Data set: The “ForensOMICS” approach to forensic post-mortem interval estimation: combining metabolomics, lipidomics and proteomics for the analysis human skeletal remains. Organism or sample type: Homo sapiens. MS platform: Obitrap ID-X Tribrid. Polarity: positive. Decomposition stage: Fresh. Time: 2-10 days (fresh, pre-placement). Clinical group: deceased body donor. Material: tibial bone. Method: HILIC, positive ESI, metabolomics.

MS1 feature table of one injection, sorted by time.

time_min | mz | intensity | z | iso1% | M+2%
2.30 | 173.462 | 2.1e5 | - | - | -
2.30 | 732.508 | 1.7e5 | 2 | 73 | -
2.30 | 402.269 | 1.5e5 | - | - | -
2.30 | 588.405 | 1.3e5 | 3 | 118 | -
2.30 | 558.415 | 1.3e5 | - | - | -
2.30 | 711.437 | 1.2e5 | - | - | -
2.30 | 873.590 | 9.6e4 | - | - | -
2.30 | 478.974 | 9.6e4 | - | - | -
2.30 | 312.325 | 6.8e4 | - | - | -
2.30 | 401.261 | 5.0e4 | - | - | -
2.31 | 754.521 | 2.8e5 | 2 | 56 | -
2.31 | 200.127 | 1.7e5 | - | - | -
2.31 | 267.179 | 1.2e5 | - | - | -
2.31 | 700.555 | 6.8e4 | - | - | -
2.32 | 476.305 | 3.9e5 | - | - | -
2.32 | 549.341 | 3.9e5 | 2 | 51 | -
2.32 | 527.328 | 3.7e5 | 2 | 39 | -
2.32 | 776.534 | 2.3e5 | - | - | -
2.32 | 621.391 | 1.6e5 | 2 | 57 | -
2.32 | 446.295 | 1.4e5 | - | - | -
2.32 | 682.997 | 1.3e5 | - | - | -
2.32 | 483.375 | 1.3e5 | 2 | 78 | -
2.32 | 215.102 | 1.2e5 | - | - | -
2.32 | 733.451 | 1.2e5 | 2 | 66 | -
2.32 | 426.357 | 1.2e5 | - | - | -
2.32 | 450.357 | 1.1e5 | - | - | -
2.32 | 201.109 | 1.1e5 | - | - | -
2.32 | 603.081 | 1.0e5 | - | - | -
2.32 | 489.313 | 9.9e4 | - | - | -
2.32 | 690.994 | 9.0e4 | - | - | -
2.32 | 744.581 | 8.6e4 | - | - | -
2.32 | 381.188 | 8.0e4 | - | - | -
2.32 | 645.781 | 7.8e4 | - | - | -
2.32 | 238.143 | 6.9e4 | - | - | -
2.32 | 567.359 | 6.7e4 | - | - | -
2.32 | 329.231 | 6.6e4 | - | - | -
2.32 | 244.153 | 6.1e4 | - | - | -
2.32 | 230.138 | 6.1e4 | - | - | -
2.32 | 279.158 | 6.0e4 | - | - | -
2.32 | 443.340 | 5.9e4 | - | - | -
2.32 | 192.138 | 5.5e4 | - | - | -
2.32 | 718.493 | 1.1e5 | 2 | 52 | -
2.32 | 227.175 | 9.8e4 | - | - | -
2.32 | 266.135 | 9.0e4 | - | - | -
2.32 | 199.107 | 7.1e4 | - | - | -
2.32 | 166.122 | 5.6e4 | - | - | -
2.32 | 895.607 | 5.4e4 | - | - | -
2.34 | 667.132 | 2.4e5 | - | - | -
2.35 | 991.682 | 2.3e5 | - | - | -
2.35 | 608.383 | 1.8e5 | - | - | -
2.35 | 640.534 | 1.7e5 | - | - | -
2.35 | 816.638 | 1.7e5 | - | - | -
2.35 | 777.035 | 1.6e5 | - | - | -
2.35 | 229.190 | 1.4e5 | - | - | -
2.35 | 728.586 | 1.4e5 | - | - | -
2.35 | 341.156 | 1.4e5 | - | - | -
2.35 | 684.560 | 1.4e5 | - | - | -
2.35 | 920.686 | 1.4e5 | - | - | -
2.35 | 571.856 | 1.3e5 | - | - | -
2.35 | 798.547 | 1.2e5 | 2 | 140 | -
2.35 | 603.416 | 1.2e5 | - | - | -
2.35 | 219.174 | 1.2e5 | - | - | -
2.35 | 762.519 | 1.2e5 | - | - | -
2.35 | 933.639 | 1.2e5 | - | - | -
2.35 | 797.494 | 1.2e5 | - | - | -
2.35 | 194.117 | 1.2e5 | - | - | -
2.35 | 832.633 | 1.2e5 | - | - | -
2.35 | 964.711 | 1.1e5 | - | - | -
2.35 | 721.505 | 1.1e5 | - | - | -
2.35 | 949.719 | 1.1e5 | - | - | -
2.35 | 618.090 | 1.0e5 | - | - | -
2.35 | 301.164 | 9.8e4 | - | - | -
2.35 | 820.561 | 9.3e4 | 2 | 138 | -
2.35 | 596.508 | 9.2e4 | - | - | -
2.35 | 490.321 | 9.2e4 | - | - | -
2.35 | 663.452 | 9.1e4 | - | - | -
2.35 | 245.137 | 8.6e4 | - | - | -
2.35 | 286.273 | 8.4e4 | - | - | -
2.35 | 741.008 | 8.0e4 | - | - | -
2.35 | 533.339 | 6.9e4 | - | - | -
2.35 | 524.451 | 6.7e4 | - | - | -
2.35 | 763.468 | 6.6e4 | - | - | -
2.35 | 227.127 | 6.6e4 | - | - | -
2.35 | 553.051 | 6.5e4 | - | - | -
2.35 | 319.164 | 5.5e4 | - | - | -
2.35 | 254.174 | 5.1e4 | - | - | -
2.36 | 696.483 | 2.2e5 | - | - | -
2.36 | 580.428 | 1.0e5 | - | - | -
2.36 | 784.532 | 6.4e4 | - | - | -
2.36 | 568.476 | 6.2e4 | - | - | -
2.37 | 501.014 | 6.7e4 | - | - | -
2.38 | 571.354 | 1.8e5 | 1 | 34 | -
2.38 | 227.138 | 1.8e5 | - | - | -
2.38 | 186.112 | 1.1e5 | - | - | -
2.38 | 740.507 | 1.1e5 | - | - | -
2.38 | 478.974 | 7.7e4 | - | - | -
2.38 | 469.360 | 7.6e4 | - | - | -
2.38 | 366.225 | 6.8e4 | - | - | -
2.38 | 534.346 | 6.7e4 | - | - | -
2.38 | 540.446 | 5.9e4 | - | - | -
